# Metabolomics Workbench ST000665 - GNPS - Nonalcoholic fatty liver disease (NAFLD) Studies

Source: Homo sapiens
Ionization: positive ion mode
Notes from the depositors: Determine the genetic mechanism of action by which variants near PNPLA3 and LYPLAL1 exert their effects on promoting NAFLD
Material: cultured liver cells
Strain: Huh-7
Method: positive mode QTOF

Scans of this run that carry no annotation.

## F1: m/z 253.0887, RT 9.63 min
59.0634 (43), 88.9378 (3), 114.9526 (3), 116.9688 (79), 134.9787 (7), 152.9901 (3), 195.0367 (100), 253.0912 (11)

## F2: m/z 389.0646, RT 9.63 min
116.9688 (31), 134.9786 (5), 152.9889 (2), 195.0365 (100), 371.0547 (18), 389.0630 (7)

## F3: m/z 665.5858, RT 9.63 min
279.2336 (3), 296.3300 (4), 297.2464 (4), 297.3345 (4), 369.3508 (20), 383.3308 (100), 630.5505 (5), 647.6461 (3), 647.6918 (10), 665.5846 (13)

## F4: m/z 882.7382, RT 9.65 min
197.0802 (48), 551.5036 (39), 565.5148 (91), 577.5178 (67), 579.5319 (39), 591.5312 (100), 592.5339 (38), 593.5387 (63), 847.7747 (47), 865.7797 (58)

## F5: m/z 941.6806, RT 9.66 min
116.9687 (5), 195.0365 (100), 603.5337 (8), 604.5396 (15), 618.5093 (4), 641.5094 (6), 642.5143 (13), 906.7573 (20), 924.7650 (22), 941.6750 (28)

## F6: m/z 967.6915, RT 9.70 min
116.9693 (5), 195.0366 (100), 604.5397 (3), 932.7773 (8), 950.7912 (4), 967.6967 (71)

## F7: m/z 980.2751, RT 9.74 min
195.0359 (10), 281.0506 (8), 355.0752 (6), 429.0900 (11), 503.1045 (10), 786.5956 (57), 895.7209 (6), 898.7435 (7), 926.7912 (6), 980.2737 (100)

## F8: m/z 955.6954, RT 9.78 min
116.9684 (5), 184.0729 (4), 195.0358 (100), 760.5846 (6), 761.5878 (45), 873.6907 (3), 873.7448 (5), 897.7560 (2), 938.7988 (4), 955.6962 (94)

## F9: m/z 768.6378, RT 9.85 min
468.4128 (34), 469.4166 (29), 494.4286 (61), 495.4344 (84), 496.4445 (76), 497.4475 (75), 522.4595 (80), 523.4633 (100), 550.4910 (61), 551.4945 (86)

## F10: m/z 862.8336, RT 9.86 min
88.0772 (20), 547.4724 (7), 549.4872 (27), 551.5013 (12), 563.4662 (11), 575.5029 (100), 577.5185 (52), 589.4811 (7), 603.5344 (46), 845.7433 (15)

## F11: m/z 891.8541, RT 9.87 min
576.5053 (20), 577.5168 (54), 578.5197 (100), 591.4973 (40), 592.5011 (73), 603.5319 (20), 604.5367 (41), 618.5175 (50), 804.7787 (43), 874.7560 (69)

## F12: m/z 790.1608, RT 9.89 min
184.0741 (32), 185.0782 (7), 517.4293 (20), 519.4415 (34), 521.4565 (100), 523.4724 (27), 545.4581 (13), 547.4695 (40), 549.4877 (13), 771.6528 (8)

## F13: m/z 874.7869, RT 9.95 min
83.0870 (6), 100.1133 (100), 184.0729 (46), 563.5004 (11), 565.5212 (14), 573.4826 (7), 575.4997 (11), 577.5181 (20), 620.4719 (8), 857.7148 (6)

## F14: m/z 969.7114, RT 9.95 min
116.9686 (5), 195.0365 (100), 622.4932 (3), 623.5049 (9), 624.5054 (15), 952.7409 (3)

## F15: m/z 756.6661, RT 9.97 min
481.4249 (32), 482.4251 (100), 483.4326 (99), 496.4424 (51), 497.4481 (48), 510.4599 (66), 511.4600 (72), 538.4910 (38), 539.4980 (61), 553.5103 (31)

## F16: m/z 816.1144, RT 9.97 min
184.0739 (18), 313.2739 (4), 516.5084 (4), 517.4268 (5), 543.4419 (11), 545.4525 (14), 547.4714 (100), 549.4878 (17), 551.5052 (5), 573.4911 (5)

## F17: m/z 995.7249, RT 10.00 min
116.9683 (5), 195.0365 (100), 649.5172 (12), 650.5206 (21), 696.5082 (3), 978.7548 (4)

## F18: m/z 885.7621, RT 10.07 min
59.0634 (14), 561.4870 (1), 574.4984 (1), 575.4949 (1), 576.5001 (1), 589.5161 (1), 867.8228 (1), 868.7388 (2), 876.7240 (1), 885.7604 (100)

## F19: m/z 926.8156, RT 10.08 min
83.0873 (1), 100.1133 (18), 184.0737 (2), 576.5068 (1), 598.4857 (1), 644.4752 (1), 732.5558 (2), 923.8375 (1), 926.8035 (100)

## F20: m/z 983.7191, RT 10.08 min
116.9689 (6), 195.0368 (100), 637.5190 (8), 638.5216 (12), 789.6221 (13), 901.7273 (5), 925.7135 (3), 926.7382 (6), 966.7513 (3), 983.7236 (21)

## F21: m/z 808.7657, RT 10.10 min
523.4651 (43), 534.4572 (37), 535.4664 (65), 536.4746 (74), 537.4788 (100), 549.4805 (58), 550.4903 (45), 551.4937 (55), 563.4965 (41), 565.5089 (37)

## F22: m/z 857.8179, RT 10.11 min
533.4551 (36), 534.4572 (55), 547.4711 (52), 548.4752 (100), 586.4874 (37), 587.4976 (40), 588.5044 (87), 590.5232 (28), 602.5236 (28), 840.7131 (55)

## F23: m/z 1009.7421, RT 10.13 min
116.9662 (4), 195.0355 (100), 815.6357 (2), 815.7130 (5), 826.7025 (3), 851.7097 (12), 927.7536 (6), 992.7707 (2), 1009.7384 (71)

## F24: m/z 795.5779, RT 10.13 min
495.4403 (45), 496.4440 (62), 521.4553 (76), 522.4584 (98), 523.4703 (70), 524.4734 (94), 549.4866 (67), 550.4893 (100), 552.5074 (26), 578.5217 (57)

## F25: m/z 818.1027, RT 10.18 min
184.0741 (34), 519.4468 (20), 521.4586 (13), 523.4743 (13), 545.4469 (23), 546.4489 (10), 547.4701 (70), 549.4916 (100), 551.4994 (15), 575.5057 (22)

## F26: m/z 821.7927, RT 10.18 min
521.4554 (53), 522.4583 (68), 524.4754 (28), 547.4710 (51), 548.4736 (70), 549.4846 (85), 550.4879 (100), 575.5026 (36), 576.5049 (61), 578.5204 (42)

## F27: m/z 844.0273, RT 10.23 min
184.0749 (57), 521.4667 (28), 544.5326 (22), 545.4558 (37), 547.4786 (29), 573.4886 (49), 575.5010 (100), 577.5261 (36), 785.5906 (35), 827.7034 (28)

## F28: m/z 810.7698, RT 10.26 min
510.4615 (34), 511.4647 (32), 536.4775 (77), 537.4821 (100), 538.4931 (62), 539.4957 (68), 550.4932 (51), 551.4966 (66), 564.5082 (42), 565.5116 (55)

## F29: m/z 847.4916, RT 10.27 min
547.4728 (61), 548.4758 (72), 549.4880 (48), 550.4914 (62), 573.4893 (33), 574.4921 (49), 575.5034 (83), 576.5059 (100), 577.5193 (46), 578.5225 (64)

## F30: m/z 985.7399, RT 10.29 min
116.9672 (3), 195.0355 (77), 640.5406 (3), 903.7396 (12), 927.7585 (2), 985.7386 (100)

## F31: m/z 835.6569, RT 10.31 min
535.4722 (45), 536.4760 (67), 549.4879 (43), 550.4911 (73), 561.4882 (35), 562.4918 (62), 563.5034 (62), 564.5057 (100), 576.5069 (44), 578.5228 (31)

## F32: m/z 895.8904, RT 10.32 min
88.0770 (35), 549.4921 (52), 550.4930 (59), 573.4740 (22), 578.5107 (24), 594.5195 (23), 596.4808 (26), 878.7012 (44), 878.7405 (100), 892.9551 (21)

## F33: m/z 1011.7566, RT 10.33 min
116.9680 (4), 195.0361 (100), 823.7387 (4), 853.7255 (7), 853.7547 (3), 1011.7522 (63)

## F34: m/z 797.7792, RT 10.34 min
495.4422 (6), 496.4460 (11), 523.4727 (59), 524.4761 (100), 551.5043 (32), 552.5075 (69), 579.5350 (3), 580.5391 (9)

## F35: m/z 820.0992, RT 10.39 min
521.4547 (47), 523.4648 (10), 547.4747 (44), 548.4701 (14), 549.4888 (100), 550.4933 (17), 551.4997 (17), 551.5218 (13), 575.5083 (51), 577.5101 (15)

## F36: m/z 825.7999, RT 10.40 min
524.4761 (22), 525.4796 (33), 526.4811 (22), 550.4911 (46), 551.4955 (100), 552.5011 (100), 553.5106 (51), 554.5141 (43), 579.5259 (31), 580.5291 (33)

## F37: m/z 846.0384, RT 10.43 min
547.4714 (61), 548.4708 (24), 549.4937 (22), 563.4912 (21), 573.4873 (32), 574.4934 (47), 575.5062 (100), 576.5060 (62), 577.5190 (57), 603.5341 (23)

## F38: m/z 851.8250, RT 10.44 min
549.4849 (17), 550.4918 (50), 551.4957 (87), 552.4993 (69), 553.5098 (16), 576.5083 (36), 577.5117 (77), 578.5181 (100), 579.5265 (87), 580.5297 (73)

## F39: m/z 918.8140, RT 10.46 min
88.0773 (5), 100.1133 (4), 575.4999 (2), 577.5145 (2), 603.5305 (3), 605.5486 (3), 612.8862 (2), 613.8911 (26), 614.8930 (9), 918.8185 (100)

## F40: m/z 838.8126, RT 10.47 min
538.4924 (58), 539.4952 (57), 550.4927 (28), 551.4973 (37), 553.5109 (25), 564.5081 (83), 565.5114 (100), 567.5262 (28), 578.5235 (45), 579.5264 (55)

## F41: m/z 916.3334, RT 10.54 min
590.5247 (18), 603.5329 (26), 604.5377 (38), 611.8776 (29), 612.8857 (29), 615.5367 (43), 616.5355 (100), 617.5427 (36), 630.5580 (18), 916.3443 (65)

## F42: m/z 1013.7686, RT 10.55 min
116.9690 (3), 195.0365 (100), 855.7431 (17), 914.8848 (5), 931.7711 (27), 982.8035 (3), 1013.7689 (85)

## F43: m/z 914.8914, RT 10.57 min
577.5175 (6), 589.5193 (24), 591.5332 (10), 601.5172 (14), 603.5341 (52), 615.5342 (100), 617.5508 (17), 629.5496 (21), 641.5513 (6), 897.7914 (21)

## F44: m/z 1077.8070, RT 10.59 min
116.9685 (6), 195.0360 (99), 881.7561 (5), 882.7365 (3), 882.7651 (9), 883.7602 (44), 883.8109 (3), 1077.8015 (100)

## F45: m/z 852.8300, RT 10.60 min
550.4918 (16), 551.5012 (38), 552.5071 (63), 553.5102 (63), 577.5200 (32), 578.5222 (90), 579.5253 (100), 580.5378 (11), 581.5419 (12), 607.5571 (7)

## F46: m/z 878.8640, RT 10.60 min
576.5065 (11), 577.5166 (59), 578.5203 (100), 579.5228 (97), 603.5343 (24), 604.5375 (64), 605.5403 (70), 606.5540 (11), 607.5566 (13), 861.7810 (14)

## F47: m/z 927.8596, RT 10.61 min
271.2425 (5), 289.2521 (7), 339.2895 (11), 340.2933 (6), 603.5342 (59), 604.5379 (100), 627.5342 (26), 628.5380 (52), 892.7841 (5), 910.7944 (26)

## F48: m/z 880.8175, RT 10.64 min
577.5132 (4), 578.5201 (13), 579.5244 (26), 580.5291 (32), 581.5324 (20), 604.5392 (3), 605.5408 (10), 606.5442 (16), 607.5490 (12), 880.8132 (100)

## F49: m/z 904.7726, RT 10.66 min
577.5154 (6), 578.5228 (8), 579.5263 (8), 603.5334 (54), 604.5363 (100), 605.5392 (96), 607.5558 (5), 630.5533 (6), 631.5581 (8), 887.7972 (18)

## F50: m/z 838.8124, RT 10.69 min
537.4879 (32), 551.5039 (60), 565.5184 (100), 579.5349 (24), 593.5498 (7)

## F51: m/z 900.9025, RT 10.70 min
289.2537 (7), 313.2747 (5), 339.2898 (9), 575.5028 (13), 577.5192 (100), 601.5189 (98), 603.5346 (62), 627.5338 (26), 629.5492 (16), 883.7714 (22)

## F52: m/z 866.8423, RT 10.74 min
564.5059 (47), 565.5126 (73), 566.5215 (86), 567.5245 (88), 577.5184 (25), 578.5217 (77), 579.5260 (95), 581.5397 (27), 592.5370 (82), 593.5410 (100)

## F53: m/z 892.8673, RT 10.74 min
579.5255 (24), 590.5220 (25), 591.5304 (62), 592.5358 (99), 593.5389 (100), 604.5372 (55), 605.5413 (64), 606.5537 (26), 607.5563 (29), 619.5569 (25)

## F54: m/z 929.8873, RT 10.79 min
603.5355 (13), 604.5385 (21), 605.5500 (69), 606.5527 (100), 627.5345 (21), 628.5383 (41), 629.5510 (32), 630.5540 (59), 656.5693 (14), 912.8112 (31)

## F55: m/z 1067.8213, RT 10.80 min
116.9683 (4), 195.0359 (100), 909.7932 (14), 1067.8212 (97)

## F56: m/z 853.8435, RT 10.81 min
239.2378 (2), 551.5045 (50), 552.5073 (77), 566.5228 (3), 579.5354 (65), 580.5381 (100), 607.5668 (2), 608.5696 (7), 851.0654 (2)

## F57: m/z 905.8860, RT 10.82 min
577.5182 (27), 578.5212 (37), 603.5319 (58), 604.5350 (73), 605.5465 (79), 606.5499 (100), 631.5653 (18), 632.5681 (34), 888.8087 (18), 902.9337 (6)

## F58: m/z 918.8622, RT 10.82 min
591.5339 (25), 593.5432 (21), 603.5374 (23), 604.5393 (35), 605.5449 (40), 616.5380 (18), 617.5464 (45), 618.5540 (76), 619.5579 (100), 631.5668 (25)

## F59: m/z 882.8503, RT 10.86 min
578.5229 (24), 579.5254 (68), 580.5302 (100), 581.5367 (95), 582.5438 (66), 583.5474 (40), 606.5558 (14), 607.5574 (41), 608.5599 (69), 609.5646 (44)

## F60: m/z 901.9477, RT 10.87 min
576.5048 (13), 577.5203 (38), 578.5201 (73), 601.5182 (50), 602.5217 (100), 603.5350 (43), 604.5385 (63), 628.5411 (20), 630.5508 (14), 884.7770 (28)

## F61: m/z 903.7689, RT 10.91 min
577.5192 (3), 578.5212 (5), 580.5366 (3), 602.5207 (4), 603.5343 (67), 604.5374 (100), 605.5495 (3), 606.5513 (4), 630.5540 (5), 886.7922 (9)

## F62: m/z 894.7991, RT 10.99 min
579.5270 (21), 591.5323 (23), 592.5372 (77), 593.5423 (100), 594.5524 (57), 595.5558 (64), 606.5530 (52), 607.5572 (63), 620.5689 (21), 621.5703 (27)

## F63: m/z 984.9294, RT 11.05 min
575.5020 (11), 603.5343 (46), 606.5540 (10), 660.5998 (15), 661.6012 (17), 683.5905 (9), 684.6011 (9), 685.6110 (100), 713.6426 (14), 967.8633 (29)

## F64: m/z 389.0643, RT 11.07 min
116.9686 (30), 134.9793 (4), 195.0364 (100), 371.0546 (20), 389.0653 (6)

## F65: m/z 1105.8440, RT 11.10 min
195.0359 (4), 217.0187 (5), 911.8035 (100), 1105.8314 (46)

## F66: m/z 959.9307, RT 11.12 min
576.5070 (27), 603.5339 (36), 604.5380 (52), 632.5693 (30), 658.5843 (24), 659.5959 (67), 660.5978 (100), 686.6164 (23), 688.6310 (41), 942.8571 (24)

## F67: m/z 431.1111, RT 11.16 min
116.9686 (19), 134.9788 (4), 195.0364 (76), 237.0834 (100), 431.1117 (8)

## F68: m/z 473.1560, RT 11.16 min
116.9688 (16), 134.9790 (4), 195.0365 (78), 237.0837 (100), 279.0941 (10), 473.1599 (12)

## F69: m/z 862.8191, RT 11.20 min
549.4868 (13), 561.4849 (4), 563.5044 (100), 565.5200 (6), 575.5045 (26), 577.5212 (64), 589.5204 (43), 591.5353 (32), 603.5351 (24), 845.7632 (4)

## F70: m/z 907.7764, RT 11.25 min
577.5181 (8), 578.5222 (15), 579.5346 (7), 580.5361 (10), 605.5491 (63), 606.5529 (100), 607.5640 (38), 608.5673 (61), 633.5795 (10), 634.5847 (22)

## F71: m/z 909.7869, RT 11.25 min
551.5035 (3), 552.5070 (5), 579.5336 (20), 580.5370 (33), 606.5507 (5), 607.5641 (67), 608.5673 (100), 609.5738 (3), 635.5954 (15), 636.5992 (34)

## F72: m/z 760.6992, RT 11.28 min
125.0001 (2), 184.0736 (100), 301.2897 (3), 369.3516 (54), 383.3676 (15), 743.6555 (2), 760.6897 (13)

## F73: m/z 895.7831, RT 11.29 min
565.5202 (9), 566.5208 (11), 579.5362 (11), 580.5338 (18), 593.5490 (48), 594.5530 (100), 607.5626 (22), 608.5673 (43), 621.5775 (13), 622.5823 (24)

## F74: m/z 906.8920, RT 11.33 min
577.5198 (19), 579.5338 (16), 603.5344 (4), 604.5388 (11), 605.5486 (100), 606.5557 (21), 607.5627 (73), 633.5818 (28), 635.5952 (3), 889.8170 (4)

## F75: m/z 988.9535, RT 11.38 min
576.5076 (16), 603.5339 (20), 604.5397 (44), 605.5429 (36), 687.6276 (29), 688.6326 (83), 689.6359 (100), 716.6638 (16), 717.6681 (21), 971.8926 (17)

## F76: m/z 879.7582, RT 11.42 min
552.5070 (5), 577.5199 (57), 578.5231 (100), 579.5339 (57), 580.5377 (92), 605.5507 (46), 606.5548 (87), 607.5648 (4), 608.5685 (8), 862.7993 (4)

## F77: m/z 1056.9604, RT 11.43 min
88.0771 (14), 100.1133 (21), 116.9684 (6), 195.0367 (100), 196.0400 (13), 603.5364 (3), 713.6456 (12), 715.6642 (4)

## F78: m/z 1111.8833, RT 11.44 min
116.9685 (3), 195.0368 (59), 196.0398 (2), 237.0825 (2), 253.0890 (3), 855.7345 (1), 939.8376 (1), 953.8544 (3), 1111.8685 (100)

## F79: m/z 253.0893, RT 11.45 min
59.0633 (48), 88.9375 (2), 114.9516 (3), 116.9688 (84), 134.9787 (7), 152.9900 (3), 193.0043 (2), 195.0376 (100), 253.0902 (10)

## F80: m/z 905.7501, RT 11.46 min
577.5181 (8), 578.5222 (13), 603.5344 (35), 604.5379 (65), 605.5490 (65), 606.5518 (100), 631.5644 (6), 632.5695 (13), 634.5829 (3), 888.8062 (7)

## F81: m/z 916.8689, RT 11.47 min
575.5008 (22), 577.5181 (10), 591.5354 (10), 593.5792 (17), 603.5337 (100), 605.5502 (9), 617.5494 (73), 631.5667 (10), 643.5918 (12), 899.8135 (9)

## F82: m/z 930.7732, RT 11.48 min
577.5190 (4), 603.5349 (57), 605.5502 (19), 607.5617 (7), 629.5491 (19), 631.5651 (100), 633.5844 (4), 657.5806 (7), 659.5969 (5), 913.8234 (10)

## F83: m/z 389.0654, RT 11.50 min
116.9681 (29), 134.9783 (4), 195.0363 (100), 371.0551 (19), 389.0650 (7)

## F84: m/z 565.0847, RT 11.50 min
116.9686 (3), 195.0363 (24), 268.9501 (3), 310.9969 (4), 329.0081 (14), 353.0448 (3), 371.0551 (100), 565.0825 (9)

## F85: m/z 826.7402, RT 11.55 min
161.1322 (2), 369.3526 (100), 524.4777 (4), 525.4771 (3), 551.5027 (11), 552.5046 (37), 553.5085 (41), 580.5314 (3), 581.5410 (4), 809.7161 (7)

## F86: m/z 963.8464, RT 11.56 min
577.5182 (68), 578.5214 (84), 605.5499 (19), 606.5543 (30), 661.6127 (26), 662.6158 (52), 663.6281 (62), 664.6299 (100), 689.6437 (52), 690.6462 (97)

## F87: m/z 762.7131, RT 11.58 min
184.0749 (41), 185.0786 (6), 301.2896 (8), 369.3534 (100), 383.3704 (40), 577.5125 (4), 745.6785 (6), 745.7016 (4), 760.1752 (3), 762.7119 (42)

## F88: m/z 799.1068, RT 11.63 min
217.0183 (65), 393.0394 (4), 411.0474 (100), 524.4771 (7), 525.4805 (7), 552.5089 (5), 553.5095 (5), 587.0635 (4), 605.0770 (30), 799.1066 (13)

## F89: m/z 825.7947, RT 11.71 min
523.4710 (6), 524.4757 (9), 551.5037 (55), 552.5067 (100), 579.5345 (4), 580.5379 (10)

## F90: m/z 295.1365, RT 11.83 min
116.9683 (62), 134.9778 (7), 195.0360 (100), 196.0395 (4), 237.0834 (95), 295.1382 (4)

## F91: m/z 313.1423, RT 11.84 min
91.0557 (89), 105.0286 (8), 149.0234 (100), 205.0854 (19), 226.9854 (5), 267.0989 (6), 269.0287 (11), 278.2122 (8), 296.1945 (5), 313.1440 (21)

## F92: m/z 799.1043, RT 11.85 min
217.0181 (59), 393.0380 (3), 411.0470 (100), 587.0634 (5), 605.0751 (29), 799.0990 (16)

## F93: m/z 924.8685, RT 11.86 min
369.3512 (15), 370.3547 (1), 601.5240 (3), 623.5775 (4), 624.5740 (4), 625.5870 (17), 650.5980 (4), 651.6052 (51), 653.6186 (3), 924.8641 (100)

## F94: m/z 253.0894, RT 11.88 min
59.0631 (47), 88.9371 (3), 114.9521 (3), 116.9683 (87), 134.9781 (6), 152.9887 (3), 193.0040 (2), 195.0367 (100), 253.0900 (12)

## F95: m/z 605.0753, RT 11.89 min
217.0179 (100), 411.0456 (82), 605.0747 (6)

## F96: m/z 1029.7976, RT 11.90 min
59.0626 (12), 195.0353 (95), 616.5388 (19), 706.6815 (12), 718.6763 (13), 729.6796 (17), 730.6729 (31), 969.8771 (28), 969.9021 (20), 1029.8044 (100)

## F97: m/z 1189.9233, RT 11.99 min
217.0163 (4), 995.8960 (100), 1021.9152 (14), 1022.9155 (2), 1189.9236 (61)

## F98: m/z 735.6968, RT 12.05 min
125.0007 (5), 184.0729 (86), 185.0779 (18), 369.3534 (49), 370.3558 (4), 447.4194 (15), 569.5373 (5), 583.5759 (5), 610.2504 (8), 735.7065 (100)

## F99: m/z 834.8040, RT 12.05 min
100.1126 (30), 535.4710 (65), 547.4700 (14), 549.4836 (42), 561.4865 (35), 563.5031 (100), 575.5055 (36), 603.5317 (12), 651.5297 (16), 775.5280 (28)

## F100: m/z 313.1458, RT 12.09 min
59.0632 (8), 91.0549 (74), 105.0312 (10), 149.0234 (100), 205.0836 (14), 239.0741 (6), 269.0309 (8), 284.0954 (10), 296.2166 (6), 313.1457 (32)

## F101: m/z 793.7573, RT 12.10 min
59.0632 (100), 494.4270 (32), 519.4536 (21), 522.4572 (85), 548.4759 (47), 550.4996 (34), 652.5336 (27), 734.5632 (21), 735.5573 (38), 735.5904 (34)

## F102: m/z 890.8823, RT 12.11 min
59.0627 (4), 577.5200 (11), 589.5197 (11), 591.5327 (100), 591.6057 (15), 603.5331 (43), 605.5460 (13), 617.5522 (10), 617.6248 (33), 873.7830 (4)

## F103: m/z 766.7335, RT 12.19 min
301.2902 (18), 313.2907 (6), 369.3523 (100), 383.3665 (93), 493.4257 (10), 495.4441 (7), 521.4562 (8), 549.4971 (6), 550.6306 (7), 625.5137 (38)

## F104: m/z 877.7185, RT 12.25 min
575.5027 (4), 576.5075 (8), 577.5187 (54), 578.5229 (100), 603.5344 (20), 604.5384 (46), 605.5494 (4), 606.5530 (9), 860.7775 (4), 877.7125 (10)

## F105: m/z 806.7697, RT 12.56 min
184.0728 (8), 369.3517 (100), 507.4383 (3), 535.4752 (10), 547.4730 (3), 623.5004 (12), 747.4938 (15), 748.5859 (5), 789.7442 (3), 806.7581 (63)

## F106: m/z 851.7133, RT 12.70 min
549.4877 (6), 550.4903 (11), 551.5018 (28), 552.5062 (51), 577.5159 (47), 578.5212 (100), 579.5316 (6), 580.5361 (10), 606.5530 (5), 834.7584 (2)

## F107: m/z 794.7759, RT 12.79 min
301.2891 (12), 369.3524 (100), 383.3680 (88), 495.4405 (26), 521.4567 (57), 523.4720 (49), 549.4882 (55), 551.5019 (13), 577.5185 (19), 653.5506 (11)

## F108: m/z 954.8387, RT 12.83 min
184.0723 (3), 603.5365 (6), 629.5485 (3), 631.5653 (4), 655.5661 (11), 760.5850 (30), 784.6066 (2), 869.7552 (5), 937.8218 (7), 954.8484 (100)

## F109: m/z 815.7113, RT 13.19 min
184.0733 (100), 185.0763 (6), 427.0126 (4), 621.0434 (6), 622.0479 (5), 630.5542 (17), 746.5043 (4), 755.5411 (4), 797.6926 (4), 798.0526 (3)

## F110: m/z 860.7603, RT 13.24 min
369.3516 (10), 561.4875 (16), 563.5086 (6), 573.4872 (2), 575.5042 (14), 587.5007 (3), 589.5184 (14), 591.5306 (3), 603.5371 (3), 860.7674 (100)

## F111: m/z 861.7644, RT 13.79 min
59.0623 (4), 561.4927 (3), 562.4911 (7), 564.5095 (2), 575.5054 (2), 576.5055 (5), 589.5211 (2), 590.5195 (5), 605.2888 (1), 861.7700 (100)

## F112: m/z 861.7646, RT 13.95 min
59.0624 (5), 561.4856 (3), 562.4905 (6), 575.5063 (4), 576.4991 (4), 576.5187 (3), 590.5109 (4), 762.6023 (3), 801.4149 (3), 861.7674 (100)

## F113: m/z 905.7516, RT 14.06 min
577.5200 (4), 578.5262 (6), 603.5359 (16), 604.5385 (37), 605.5502 (43), 606.5539 (71), 631.5662 (3), 632.5684 (6), 888.8026 (3), 905.7519 (100)

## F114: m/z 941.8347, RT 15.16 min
59.0627 (7), 747.5740 (2), 834.6342 (1), 836.0435 (2), 856.7287 (1), 856.7571 (6), 861.5380 (2), 881.7739 (4), 897.7484 (1), 941.8309 (100)

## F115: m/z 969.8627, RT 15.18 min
59.0623 (4), 195.0341 (2), 884.7744 (8), 907.8258 (1), 909.8340 (2), 920.7006 (1), 925.7866 (1), 958.9466 (1), 966.7735 (3), 969.8608 (100)

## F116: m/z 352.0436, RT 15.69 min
146.8725 (18), 148.8885 (25), 195.0353 (7), 232.9828 (100), 250.9941 (24), 292.0213 (7), 293.0037 (67), 311.0161 (16), 335.2800 (5), 352.0410 (20)

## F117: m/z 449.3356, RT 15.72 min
59.0624 (100), 195.0349 (31), 197.0417 (6), 213.1108 (9), 239.0050 (15), 254.0934 (8), 361.0337 (7), 388.9843 (7), 405.0272 (8), 449.3400 (100)

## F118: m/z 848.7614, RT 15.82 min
547.4681 (2), 549.4878 (38), 551.5018 (3), 575.5045 (26), 576.5117 (1), 577.5185 (32), 603.5355 (7), 831.7355 (1), 848.7711 (100)
